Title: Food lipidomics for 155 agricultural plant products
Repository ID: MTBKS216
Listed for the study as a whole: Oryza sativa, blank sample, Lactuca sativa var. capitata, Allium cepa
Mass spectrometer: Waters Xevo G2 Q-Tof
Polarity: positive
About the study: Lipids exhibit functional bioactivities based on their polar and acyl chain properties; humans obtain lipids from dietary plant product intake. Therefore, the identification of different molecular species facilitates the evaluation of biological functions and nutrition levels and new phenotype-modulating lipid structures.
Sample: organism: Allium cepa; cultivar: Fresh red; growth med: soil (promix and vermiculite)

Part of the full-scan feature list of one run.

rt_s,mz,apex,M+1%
535,668.628,3.6e2,-
536,675.607,9.6e2,-
536,147.935,5.3e2,-
536,781.514,5.2e2,75
536,715.514,3.8e2,-
536,712.500,3.2e2,-
537,734.670,1.1e3,-
537,838.779,1.1e3,77
537,783.510,6.4e2,-
537,943.836,6.2e2,53
537,781.501,5.3e2,-
537,1372.204,5.2e2,-
537,271.244,4.3e2,-
537,953.802,3.1e2,-
538,1373.201,9.1e2,26
538,697.587,8.8e2,-
538,370.343,3.5e2,-
538,129.101,3.3e2,-
538,880.822,2.9e2,-
538,681.635,2.5e2,-
539,872.576,1.1e3,32
539,952.831,9.0e2,-
539,733.657,8.2e2,-
539,832.770,7.3e2,-
539,904.848,5.4e2,-
539,758.544,4.2e2,-
539,111.090,3.6e2,-
539,255.212,3.5e2,-
539,189.166,2.7e2,-
540,391.283,1.4e3,-
540,831.784,1.2e3,-
540,297.258,1.1e3,27
540,879.610,7.3e2,40
540,698.599,5.3e2,-
540,255.207,5.1e2,-
540,832.757,4.4e2,-
540,231.208,2.5e2,-
541,871.586,1.0e3,-
541,1381.255,1.0e3,120
541,217.193,5.9e2,-
